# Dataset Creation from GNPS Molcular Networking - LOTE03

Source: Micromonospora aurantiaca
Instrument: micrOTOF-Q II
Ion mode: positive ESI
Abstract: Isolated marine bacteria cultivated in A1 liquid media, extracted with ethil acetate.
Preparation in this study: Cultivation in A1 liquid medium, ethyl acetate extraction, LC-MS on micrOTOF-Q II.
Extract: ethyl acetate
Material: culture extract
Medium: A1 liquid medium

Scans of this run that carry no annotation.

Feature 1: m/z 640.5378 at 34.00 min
258.180; 121
279.184; 144
285.279; 773
286.266; 117
315.291; 1000
316.298; 238
317.306; 140
329.301; 119
373.344; 217
374.340; 188
391.335; 217
431.368; 133
432.354; 200
449.372; 119
459.269; 133
545.444; 123
623.516; 521
624.531; 329
625.450; 117
638.486; 115
638.618; 194
640.545; 917

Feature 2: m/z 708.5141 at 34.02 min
291.228; 49
311.314; 40
315.229; 51
327.074; 82
328.079; 47
383.140; 271
384.150; 36
439.206; 437
440.210; 159
441.208; 46
495.269; 344
496.283; 134
497.243; 35
499.290; 51
607.395; 192
608.406; 108
652.423; 35
663.452; 1000
664.470; 450
665.443; 106
705.549; 54
706.519; 60

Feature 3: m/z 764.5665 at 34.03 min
101.070; 248
102.125; 1000
103.125; 71
252.167; 48
283.259; 153
291.211; 93
311.335; 313
323.216; 49
325.336; 86
331.244; 66
341.341; 150
352.262; 49
361.230; 61
365.767; 53
369.371; 174
370.383; 131
378.321; 50
427.422; 91
459.405; 48
563.503; 65
732.568; 62
737.508; 54

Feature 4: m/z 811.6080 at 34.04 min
87.044; 202
115.076; 229
270.703; 256
299.734; 152
308.345; 166
309.204; 175
312.331; 193
343.244; 170
344.223; 152
349.253; 188
355.367; 184
357.683; 229
369.369; 1000
371.380; 170
407.336; 188
432.349; 175
447.304; 292
468.428; 179
510.325; 170
542.418; 166
565.314; 175
620.566; 157

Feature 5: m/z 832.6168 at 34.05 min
101.053; 961
265.191; 453
291.224; 680
309.221; 336
314.239; 414
322.291; 344
323.735; 383
324.207; 320
325.300; 430
339.323; 414
345.980; 336
349.258; 391
351.258; 1000
361.248; 336
369.365; 906
379.773; 312
382.258; 391
484.870; 398
495.250; 336
515.462; 359
530.362; 438
645.390; 352

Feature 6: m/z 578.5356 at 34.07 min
111.114; 268
267.218; 250
294.154; 268
300.142; 191
311.332; 863
316.183; 226
324.148; 244
326.309; 202
328.293; 191
341.403; 286
356.250; 232
369.378; 512
370.376; 512
414.496; 226
453.324; 256
465.075; 214
467.444; 280
533.520; 220
561.530; 250
575.555; 262
576.439; 625
576.558; 1000

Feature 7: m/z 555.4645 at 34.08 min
91.054; 21
132.084; 19
215.264; 21
283.266; 32
285.272; 28
301.297; 22
302.180; 21
303.138; 21
311.308; 25
352.049; 35
356.347; 20
371.229; 76
396.367; 21
415.237; 25
440.428; 23
456.352; 20
520.371; 20
539.425; 37
552.502; 35
553.398; 29
553.561; 59
555.464; 1000

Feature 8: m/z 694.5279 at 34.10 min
115.080; 267
117.092; 651
118.096; 403
291.213; 758
298.775; 214
309.242; 277
329.748; 239
331.219; 195
349.261; 1000
367.275; 324
389.244; 214
407.309; 987
408.305; 569
425.295; 336
447.298; 308
465.353; 858
466.361; 425
500.360; 204
503.346; 214
523.393; 500
541.402; 198
692.521; 220

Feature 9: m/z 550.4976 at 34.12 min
85.095; 385
89.054; 385
112.126; 367
127.156; 394
281.345; 257
283.292; 1000
298.342; 789
299.345; 294
339.233; 248
339.339; 752
365.193; 413
399.388; 706
415.223; 312
421.360; 294
450.438; 257
463.416; 257
475.434; 349
533.500; 679
534.481; 339
535.489; 358
547.536; 248
548.516; 917

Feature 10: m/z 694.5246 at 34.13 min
115.071; 153
117.087; 445
270.697; 175
290.731; 144
291.217; 1000
349.247; 562
389.253; 177
407.308; 629
408.314; 144
425.316; 258
465.349; 550
466.372; 187
483.372; 148
500.381; 194
523.391; 237
545.378; 172
599.435; 160
603.394; 189
614.441; 213
639.465; 234
656.480; 158
679.471; 156

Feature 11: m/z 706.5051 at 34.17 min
307.103; 26
311.324; 30
327.071; 123
328.062; 35
349.253; 27
363.160; 58
383.136; 418
384.133; 112
439.203; 577
440.211; 139
441.214; 39
495.265; 493
496.270; 154
551.326; 72
607.383; 160
608.390; 88
621.422; 34
663.463; 1000
664.468; 460
665.448; 92
666.447; 27
706.508; 49

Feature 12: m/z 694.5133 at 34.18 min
117.086; 716
263.189; 190
272.197; 166
291.218; 1000
302.192; 281
302.715; 150
341.327; 300
349.260; 611
350.257; 247
407.302; 842
408.298; 174
424.335; 206
429.270; 233
465.347; 592
466.345; 209
482.368; 480
487.325; 153
505.335; 212
523.362; 206
556.380; 174
674.475; 150
677.474; 169

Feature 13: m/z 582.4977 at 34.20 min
95.075; 198
251.131; 266
280.177; 208
285.279; 396
329.300; 1000
330.302; 469
331.314; 203
370.403; 198
371.217; 609
375.703; 193
406.394; 224
433.369; 203
435.385; 365
436.442; 250
475.382; 318
476.378; 229
482.281; 193
489.417; 214
526.407; 198
564.638; 219
580.381; 245
580.549; 396

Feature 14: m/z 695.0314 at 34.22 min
97.070; 191
117.094; 497
118.097; 244
126.041; 173
272.192; 225
291.211; 731
303.177; 173
349.267; 682
350.334; 201
367.256; 179
387.240; 185
389.245; 244
407.295; 1000
465.368; 231
483.358; 250
484.377; 204
487.319; 225
523.406; 367
540.423; 222
598.455; 247
615.473; 293
693.478; 309

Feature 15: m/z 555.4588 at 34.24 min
146.886; 15
284.179; 15
330.202; 13
335.260; 12
342.387; 6
371.219; 23
385.284; 11
501.427; 8
510.348; 6
534.695; 8
536.498; 13
538.390; 10
538.561; 10
539.382; 11
540.404; 9
552.545; 23
553.333; 12
553.596; 12
555.460; 1000

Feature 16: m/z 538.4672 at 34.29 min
131.104; 69
144.109; 81
258.249; 77
284.249; 94
285.290; 163
309.187; 65
315.291; 599
316.289; 210
327.208; 110
329.312; 77
368.323; 63
373.333; 55
380.429; 65
404.805; 98
431.359; 51
452.427; 53
494.257; 75
495.369; 67
520.493; 141
535.428; 67
536.509; 281
538.468; 1000

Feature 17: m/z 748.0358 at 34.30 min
283.290; 91
295.706; 84
341.339; 339
353.238; 88
360.421; 79
369.394; 105
385.363; 131
399.375; 117
412.275; 83
415.244; 88
494.294; 81
607.380; 84
640.535; 107
693.379; 88
693.557; 92
694.352; 128
695.339; 81
709.381; 1000
710.385; 262
711.408; 149
738.437; 89
746.535; 149

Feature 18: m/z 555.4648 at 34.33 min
130.061; 11
259.169; 11
276.174; 19
283.263; 11
286.184; 13
312.294; 22
327.207; 10
327.314; 11
371.245; 26
385.328; 16
447.358; 11
487.413; 8
506.609; 8
507.416; 9
519.412; 20
540.322; 12
540.405; 10
552.579; 53
552.904; 8
553.223; 8
553.570; 38
555.465; 1000

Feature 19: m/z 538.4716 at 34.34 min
111.072; 74
270.721; 76
281.274; 69
285.268; 476
286.302; 112
307.289; 62
315.292; 747
316.289; 199
327.195; 159
347.223; 76
373.327; 103
374.285; 69
375.308; 61
391.342; 64
426.302; 68
431.341; 64
432.389; 62
440.410; 61
448.384; 62
522.462; 62
536.521; 451
538.477; 1000

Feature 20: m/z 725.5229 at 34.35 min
113.059; 70
254.150; 81
289.173; 67
309.190; 68
323.199; 68
332.194; 84
341.330; 78
342.327; 67
370.374; 81
385.372; 111
439.221; 127
461.964; 71
495.269; 234
496.270; 138
551.346; 79
663.461; 186
664.471; 208
685.431; 1000
686.438; 477
722.496; 96
723.447; 80
723.589; 74

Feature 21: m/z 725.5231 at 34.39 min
341.336; 366
342.354; 100
346.904; 98
353.205; 107
383.136; 146
385.375; 240
397.252; 138
439.204; 182
447.289; 100
473.423; 89
495.267; 329
606.391; 94
663.451; 391
664.461; 411
679.479; 107
685.441; 1000
685.699; 120
686.440; 684
687.444; 123
717.478; 98
723.505; 113
725.529; 151

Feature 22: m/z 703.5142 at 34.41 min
133.088; 109
291.241; 109
311.356; 117
325.700; 126
341.337; 345
369.362; 226
383.146; 286
421.276; 136
422.338; 109
439.198; 724
440.225; 169
495.275; 702
503.307; 169
551.326; 212
560.376; 121
607.419; 257
663.450; 1000
664.459; 269
700.532; 169
701.406; 307
701.567; 179
703.523; 214

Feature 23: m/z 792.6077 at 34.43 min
130.160; 1000
281.195; 468
287.266; 389
292.231; 317
297.280; 294
305.189; 294
308.136; 270
311.325; 262
316.170; 349
317.700; 397
369.377; 294
370.382; 714
380.172; 270
425.390; 349
442.263; 333
514.425; 357
563.380; 405
603.629; 365
663.448; 492
679.460; 302
709.453; 365
790.530; 302

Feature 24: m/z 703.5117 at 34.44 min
113.066; 140
309.196; 291
311.320; 164
337.255; 138
341.337; 314
369.371; 377
378.343; 138
383.150; 143
385.368; 216
439.199; 493
483.359; 177
495.268; 618
503.285; 153
579.479; 179
607.413; 135
663.456; 1000
664.437; 304
686.510; 138
694.988; 195
701.401; 262
701.578; 135
703.515; 480

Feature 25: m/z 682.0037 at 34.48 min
133.086; 33
308.127; 28
327.081; 160
328.075; 75
332.118; 29
341.356; 30
383.141; 349
384.148; 107
439.208; 532
440.215; 170
441.233; 32
475.396; 35
495.262; 282
496.270; 55
551.326; 71
577.418; 32
607.409; 322
608.385; 123
663.460; 1000
664.458; 415
665.463; 104
666.477; 34

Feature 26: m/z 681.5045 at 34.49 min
274.198; 32
307.104; 40
327.083; 233
328.070; 43
383.147; 431
384.144; 62
385.356; 39
439.210; 746
440.211; 168
441.217; 33
495.263; 331
496.286; 161
497.277; 31
551.320; 101
552.332; 31
607.402; 268
608.402; 113
609.431; 39
663.458; 1000
664.451; 553
664.666; 76
665.452; 135

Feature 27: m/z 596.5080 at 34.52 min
111.112; 147
117.090; 212
271.269; 234
283.268; 104
287.191; 113
299.293; 240
309.236; 102
311.277; 119
312.299; 119
329.304; 1000
330.307; 353
331.296; 172
344.284; 99
372.238; 136
395.258; 104
445.390; 119
504.452; 110
515.470; 110
577.498; 107
579.503; 260
594.450; 133
594.750; 107

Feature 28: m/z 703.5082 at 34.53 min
143.066; 171
271.064; 194
283.300; 194
295.184; 190
303.177; 194
341.335; 256
347.290; 194
369.366; 370
385.424; 175
402.210; 194
407.288; 275
423.312; 232
435.162; 185
439.058; 180
439.197; 749
458.235; 180
503.307; 910
607.385; 427
663.451; 1000
664.445; 341
701.404; 502
703.498; 867

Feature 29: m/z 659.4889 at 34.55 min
101.049; 375
136.056; 366
268.189; 500
283.175; 357
307.216; 357
311.222; 634
325.266; 482
327.202; 723
341.357; 562
383.323; 375
439.199; 991
450.288; 339
459.293; 759
495.261; 438
534.447; 562
551.315; 411
597.465; 438
607.404; 1000
607.701; 348
622.445; 357
641.792; 348
657.496; 554

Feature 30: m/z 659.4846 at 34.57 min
133.085; 255
297.319; 242
303.262; 260
326.264; 249
341.345; 1000
353.215; 236
385.364; 552
388.297; 236
395.242; 260
421.207; 236
439.198; 382
459.266; 285
460.295; 376
464.492; 249
474.310; 224
490.462; 224
524.835; 218
551.322; 236
573.379; 242
621.656; 242
641.484; 364
657.541; 358

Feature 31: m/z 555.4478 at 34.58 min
117.095; 529
231.778; 357
283.259; 671
314.309; 486
327.205; 414
329.192; 386
338.147; 271
342.362; 786
371.223; 1000
372.255; 443
379.335; 343
393.210; 543
437.360; 457
477.260; 457
478.301; 357
518.437; 529
540.261; 514
540.625; 386
542.492; 343
549.713; 557
552.543; 543
553.559; 914

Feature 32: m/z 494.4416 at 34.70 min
91.062; 185
97.103; 195
125.130; 112
127.003; 73
251.045; 176
283.199; 205
283.330; 185
291.849; 102
312.159; 156
329.309; 1000
354.234; 151
363.172; 98
387.390; 156
419.239; 371
422.272; 156
422.378; 127
423.315; 68
442.432; 117
449.403; 132
459.400; 98
460.390; 244
475.299; 141

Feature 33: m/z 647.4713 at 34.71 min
105.072; 118
132.087; 61
147.116; 137
273.102; 109
291.112; 1000
292.117; 110
329.166; 375
347.180; 491
367.213; 111
385.233; 360
386.235; 153
388.202; 59
403.241; 546
404.251; 197
409.157; 64
411.227; 72
441.296; 329
442.314; 136
591.407; 76
592.440; 69
608.433; 159
645.472; 64

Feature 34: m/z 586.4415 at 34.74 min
267.801; 62
268.181; 55
282.160; 67
306.119; 354
307.125; 122
362.182; 242
363.216; 55
371.226; 149
418.253; 213
423.287; 95
472.972; 54
474.311; 281
475.328; 106
476.303; 103
516.376; 61
530.376; 1000
531.392; 450
532.386; 154
552.482; 54
583.505; 533
584.491; 769
586.437; 962

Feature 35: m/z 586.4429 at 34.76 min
306.118; 363
307.127; 46
308.119; 45
362.188; 345
363.159; 51
418.270; 134
419.239; 50
420.349; 58
444.386; 40
459.352; 45
474.318; 249
475.324; 169
530.376; 891
531.380; 258
531.545; 59
532.421; 47
534.352; 59
568.647; 41
569.422; 41
583.485; 340
584.490; 505
586.444; 1000

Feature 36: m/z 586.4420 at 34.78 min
147.109; 54
278.118; 46
282.167; 57
284.260; 49
286.153; 59
297.187; 50
306.126; 414
307.118; 84
308.139; 46
362.186; 623
418.263; 107
419.269; 78
420.255; 67
474.326; 385
475.309; 229
530.376; 1000
531.398; 383
532.409; 50
537.551; 46
583.492; 560
584.498; 583
586.434; 676

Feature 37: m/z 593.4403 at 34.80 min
133.091; 778
286.128; 593
297.303; 593
299.277; 407
310.326; 685
311.277; 963
312.315; 370
341.337; 1000
347.163; 389
353.228; 611
371.229; 722
377.237; 537
381.351; 500
385.365; 333
450.280; 648
507.304; 333
534.511; 759
547.310; 333
557.435; 648
590.566; 481
591.371; 574
591.554; 519

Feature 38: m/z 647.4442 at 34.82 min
105.067; 131
289.094; 193
291.117; 1000
292.120; 115
329.163; 534
347.175; 719
348.192; 164
367.245; 194
370.195; 99
385.231; 392
386.217; 147
403.234; 845
404.250; 231
407.328; 136
441.285; 484
441.404; 101
442.308; 103
479.264; 99
608.405; 210
609.396; 170
644.897; 115
645.445; 136

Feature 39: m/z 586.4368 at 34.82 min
130.162; 47
283.190; 54
306.127; 563
307.127; 330
308.122; 56
324.204; 56
332.236; 38
362.191; 352
363.186; 37
415.286; 37
418.255; 281
419.213; 38
441.293; 66
466.901; 37
474.313; 436
475.306; 132
530.375; 850
531.393; 411
532.394; 91
583.498; 532
584.494; 633
586.437; 1000

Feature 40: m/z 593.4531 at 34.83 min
177.109; 929
283.259; 500
312.313; 750
333.225; 518
341.334; 786
345.275; 625
363.275; 482
370.220; 536
377.217; 1000
385.378; 589
404.329; 571
415.267; 625
441.258; 804
445.377; 500
459.270; 750
495.369; 589
503.383; 554
513.417; 661
521.321; 500
534.459; 589
547.333; 607
561.498; 607

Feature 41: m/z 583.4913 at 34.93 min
102.131; 15
300.197; 12
306.116; 29
309.189; 13
362.201; 17
371.234; 57
372.307; 14
417.274; 14
418.233; 67
421.839; 14
474.302; 33
495.428; 12
530.384; 31
531.381; 11
552.294; 15
566.549; 13
567.450; 12
568.548; 12
580.461; 12
580.572; 19
581.484; 11
583.492; 1000

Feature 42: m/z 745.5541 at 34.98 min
117.090; 736
284.291; 248
285.311; 372
289.189; 302
291.221; 434
322.734; 419
330.310; 326
341.348; 302
345.145; 295
407.301; 1000
419.117; 240
465.359; 279
474.404; 279
483.293; 287
487.335; 295
523.363; 240
579.448; 240
641.506; 248
664.466; 302
705.487; 256
742.625; 465
743.614; 713

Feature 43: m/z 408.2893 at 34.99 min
98.000; 264
99.908; 102
102.866; 70
125.939; 65
126.030; 1000
127.036; 145
128.027; 215
173.100; 113
268.201; 151
387.067; 124
405.793; 38
405.907; 70
406.029; 75
406.184; 59
406.339; 151
406.500; 151

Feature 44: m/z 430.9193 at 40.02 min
96.077; 71
158.968; 1000
176.985; 43
199.999; 84
268.947; 59
273.122; 50
283.056; 52
294.947; 155
295.201; 68
301.155; 93
302.149; 44
310.116; 61
311.302; 75
315.347; 59
318.037; 41
326.258; 62
343.350; 64
374.350; 41
388.122; 55
397.354; 65
415.148; 102
429.326; 123

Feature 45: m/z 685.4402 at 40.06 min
266.995; 67
275.966; 82
294.936; 71
313.091; 85
331.227; 73
353.097; 73
354.307; 80
357.163; 71
359.028; 73
383.155; 71
393.361; 69
410.856; 76
413.311; 74
429.100; 136
431.071; 92
440.208; 82
483.763; 74
546.866; 80
559.117; 73
622.176; 69
665.457; 98
685.446; 1000

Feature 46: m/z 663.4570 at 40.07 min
185.034; 353
279.186; 279
291.074; 596
294.953; 265
300.900; 449
327.073; 507
330.170; 338
345.173; 368
360.225; 301
379.239; 353
383.136; 963
393.296; 735
439.211; 772
455.303; 338
472.316; 257
495.267; 287
510.197; 250
550.840; 287
551.316; 632
552.310; 279
607.388; 1000
608.399; 625

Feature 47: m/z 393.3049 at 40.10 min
98.053; 429
121.032; 643
149.029; 800
261.004; 429
265.097; 571
281.187; 1000
285.164; 514
286.030; 543
311.086; 671
318.030; 571
322.200; 357
328.966; 257
329.063; 514
351.174; 271
351.287; 429
352.105; 729
372.989; 271
376.156; 529
377.308; 429
380.293; 486
391.170; 571
391.320; 271

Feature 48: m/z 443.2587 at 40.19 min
100.085; 238
105.076; 245
249.069; 252
269.122; 278
287.110; 278
290.113; 285
293.180; 483
301.158; 252
305.175; 411
306.161; 331
310.113; 464
313.119; 225
354.153; 318
355.348; 285
381.094; 1000
399.122; 530
401.337; 490
404.114; 285
419.076; 285
426.128; 278
441.300; 351
443.258; 377

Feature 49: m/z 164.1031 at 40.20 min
91.048; 271
94.068; 271
103.051; 265
105.073; 1000
106.073; 441
109.045; 212
120.038; 141
121.053; 224

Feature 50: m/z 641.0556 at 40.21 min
110.096; 68
158.965; 66
277.196; 75
294.929; 71
319.077; 68
321.865; 88
322.787; 114
336.020; 78
336.974; 65
351.236; 65
352.921; 63
354.101; 73
365.237; 95
373.963; 85
413.275; 406
430.915; 1000
431.933; 78
439.000; 73
443.085; 66
469.385; 73
471.963; 66
542.797; 68

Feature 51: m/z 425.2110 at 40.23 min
103.059; 174
105.071; 193
112.084; 151
289.160; 330
290.141; 183
291.254; 151
310.993; 147
339.204; 161
352.095; 220
354.390; 243
355.279; 408
365.199; 780
365.880; 170
378.009; 197
380.282; 161
383.239; 183
385.183; 280
388.869; 156
393.906; 161
406.204; 179
417.081; 151
423.321; 1000

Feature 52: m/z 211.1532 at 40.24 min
91.057; 80
92.052; 85
93.061; 80
94.051; 115
95.090; 87
97.045; 161
98.057; 1000
109.089; 92
113.040; 184
114.092; 393
115.052; 975
116.060; 140
117.057; 85
119.087; 83
122.090; 94
123.096; 101
138.129; 239
139.047; 129
140.043; 87
149.093; 87
154.078; 172
183.155; 101

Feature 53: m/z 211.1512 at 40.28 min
85.054; 85
94.059; 87
95.080; 95
97.081; 85
98.062; 805
99.060; 180
100.069; 81
107.062; 83
108.074; 104
114.092; 308
115.058; 1000
116.057; 253
119.053; 72
122.067; 83
127.094; 73
133.083; 97
138.127; 128
140.050; 85
141.049; 72
142.073; 199
168.105; 70
169.079; 95

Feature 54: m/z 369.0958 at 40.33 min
101.066; 608
105.067; 487
123.113; 919
141.117; 595
158.973; 338
255.002; 568
267.175; 365
282.035; 716
287.992; 338
295.080; 473
297.038; 581
298.133; 554
306.048; 514
313.116; 324
316.065; 554
326.075; 460
329.066; 595
329.175; 1000
333.229; 608
339.150; 663
351.254; 460
367.134; 419

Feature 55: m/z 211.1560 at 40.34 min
86.088; 146
89.037; 131
91.053; 85
92.043; 106
94.049; 110
95.047; 97
96.080; 81
97.051; 93
98.058; 1000
99.071; 85
105.081; 125
107.083; 91
110.092; 104
114.097; 381
115.057; 784
116.059; 235
117.057; 89
122.053; 74
134.055; 81
138.161; 85
141.059; 161
167.077; 85

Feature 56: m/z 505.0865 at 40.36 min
105.086; 466
261.046; 388
263.137; 388
267.138; 476
277.946; 369
279.208; 359
281.030; 476
293.196; 592
295.163; 1000
301.003; 359
325.258; 485
326.285; 388
327.137; 476
329.938; 369
366.024; 359
370.150; 398
372.029; 427
405.944; 379
427.186; 388
440.981; 417
464.922; 359
503.329; 456

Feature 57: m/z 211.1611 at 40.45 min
91.054; 109
97.050; 50
98.058; 664
99.067; 182
100.087; 67
109.124; 55
110.052; 57
111.041; 52
113.040; 57
114.104; 143
115.056; 1000
116.051; 284
117.059; 89
129.033; 73
137.104; 73
138.132; 179
139.080; 55
140.060; 140
141.051; 145
169.148; 55
184.150; 52
193.075; 58

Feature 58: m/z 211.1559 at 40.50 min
94.062; 43
95.067; 43
97.060; 62
98.055; 657
99.079; 88
100.018; 38
105.069; 137
107.078; 39
109.010; 37
110.103; 37
113.034; 118
114.092; 166
115.053; 1000
116.051; 49
123.053; 34
127.085; 38
136.123; 35
137.119; 35
138.125; 85
140.051; 109
142.090; 37
169.081; 37

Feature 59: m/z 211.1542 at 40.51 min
94.071; 38
95.081; 49
97.072; 58
98.061; 538
99.069; 99
100.076; 58
108.087; 40
109.104; 123
113.042; 74
114.086; 190
115.058; 1000
116.055; 211
117.079; 54
125.089; 66
129.044; 42
132.064; 56
138.138; 46
140.052; 92
142.075; 52
151.083; 47
154.080; 67
170.100; 48

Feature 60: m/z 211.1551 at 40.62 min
97.036; 115
97.863; 65
98.059; 904
99.051; 135
103.059; 80
106.064; 83
107.087; 65
108.071; 64
109.116; 61
111.066; 65
113.038; 176
114.092; 105
115.055; 1000
116.057; 453
123.100; 90
125.068; 67
127.094; 112
138.123; 158
140.053; 129
142.066; 96
169.084; 105
183.152; 98

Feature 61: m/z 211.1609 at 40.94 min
91.053; 137
96.079; 145
97.061; 70
98.057; 654
99.046; 75
103.064; 65
108.089; 74
109.037; 112
114.096; 228
115.059; 1000
116.061; 115
117.052; 66
121.077; 61
133.074; 66
137.072; 113
138.133; 71
139.138; 62
140.035; 87
142.074; 56
153.075; 130
154.092; 78
169.091; 60

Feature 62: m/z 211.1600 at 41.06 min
91.051; 150
95.074; 111
97.061; 163
98.055; 1000
99.065; 128
105.069; 85
110.055; 136
114.091; 483
115.056; 965
116.052; 134
118.063; 97
122.068; 83
127.091; 105
137.069; 115
138.135; 171
140.049; 258
141.052; 173
146.166; 87
148.091; 93
168.126; 105
169.147; 82
183.157; 97

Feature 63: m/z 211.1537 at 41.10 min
91.054; 86
94.059; 66
96.082; 48
97.072; 105
98.058; 607
99.072; 65
109.081; 50
111.086; 47
114.085; 189
115.055; 1000
116.055; 133
117.047; 101
122.084; 45
124.071; 55
127.092; 62
128.060; 60
133.068; 61
139.061; 86
140.053; 57
142.066; 52
167.064; 50
170.084; 49

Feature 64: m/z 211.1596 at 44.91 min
93.061; 97
94.060; 102
97.037; 221
98.056; 796
99.033; 107
109.098; 189
110.093; 92
112.012; 199
113.047; 107
114.091; 1000
115.056; 420
116.061; 179
121.072; 159
127.133; 102
135.083; 99
136.120; 95
138.122; 102
140.043; 423
155.146; 169
156.170; 99
183.160; 152
185.049; 95
